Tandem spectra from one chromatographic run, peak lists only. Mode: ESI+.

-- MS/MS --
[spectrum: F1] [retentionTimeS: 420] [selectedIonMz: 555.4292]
m/z	intensidade
255.230	100
537.400	23
256.233	17
555.430	9
538.402	6
133.084	3

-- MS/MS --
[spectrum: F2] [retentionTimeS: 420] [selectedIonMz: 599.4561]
m/z	intensidade
255.230	100
256.234	17
581.426	13
599.455	11
582.430	5
133.084	4
89.059	3
257.237	3

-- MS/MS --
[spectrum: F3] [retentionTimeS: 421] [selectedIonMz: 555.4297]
m/z	intensidade
255.231	100
537.400	19
256.234	17
555.429	7
538.404	5
133.085	3
89.059	2
257.237	2

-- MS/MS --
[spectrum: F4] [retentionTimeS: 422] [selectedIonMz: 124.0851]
m/z	intensidade
124.085	100
84.994	11
83.059	2

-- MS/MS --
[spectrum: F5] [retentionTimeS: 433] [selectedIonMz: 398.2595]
m/z	intensidade
398.258	100
154.107	28
81.067	24
109.099	21
301.164	19
154.053	18
396.270	18
227.199	16
300.278	15
83.084	13
299.270	13

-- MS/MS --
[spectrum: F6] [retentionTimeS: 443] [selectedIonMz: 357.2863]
m/z	intensidade
332.302	100
338.343	93
123.115	89
118.084	82
147.080	81
355.238	72
355.262	67
339.279	60
133.100	48
314.293	48
198.145	47
75.020	43
148.122	42
205.152	38

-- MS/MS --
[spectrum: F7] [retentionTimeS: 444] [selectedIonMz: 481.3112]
m/z	intensidade
481.307	100
283.262	78
284.265	19
89.058	18
133.084	11
177.109	10
155.099	4
265.168	3
221.136	3
131.066	3
283.220	3
239.234	2
134.089	2
470.318	2

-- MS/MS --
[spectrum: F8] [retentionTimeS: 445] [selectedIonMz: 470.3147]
m/z	intensidade
283.261	100
284.264	23
470.315	15
239.233	12
285.269	7
188.097	5
85.103	5
232.129	4
265.178	4
83.083	4
177.112	4
457.271	4
221.144	4
276.155	4

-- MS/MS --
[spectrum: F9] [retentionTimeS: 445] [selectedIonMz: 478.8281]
m/z	intensidade
283.261	100
133.083	17
284.265	14
177.113	10
90.061	10
239.238	6
171.136	5
155.102	5
254.149	5
118.094	5
445.329	5
87.043	4
81.070	4
351.192	4

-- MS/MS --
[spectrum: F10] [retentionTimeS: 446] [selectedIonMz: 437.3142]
m/z	intensidade
283.262	100
89.058	33
133.084	25
435.308	14
377.265	12
98.983	11
177.110	11
204.168	6
95.086	4
319.228	4
123.116	4
107.070	4
100.987	4
165.158	4

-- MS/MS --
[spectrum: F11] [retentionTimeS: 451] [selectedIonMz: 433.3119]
m/z	intensidade
255.230	100
98.982	21
256.232	14
373.754	3
255.094	3
371.238	3
373.714	3
285.037	3
283.258	3
381.225	3
121.084	3
111.114	2
138.985	2
254.874	2

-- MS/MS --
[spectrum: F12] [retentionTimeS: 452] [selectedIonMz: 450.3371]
m/z	intensidade
283.260	100
284.266	48
255.230	40
285.268	20
309.274	14
98.980	12
256.235	12
89.060	7
281.149	7
433.315	6
183.177	6
448.350	6
155.099	5
191.095	5

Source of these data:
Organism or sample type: Homo sapiens
MS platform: maXis
Study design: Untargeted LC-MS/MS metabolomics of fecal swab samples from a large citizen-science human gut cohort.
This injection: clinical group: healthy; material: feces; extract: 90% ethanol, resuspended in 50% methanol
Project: AmericanGut3K dataset
Keywords: Fecal
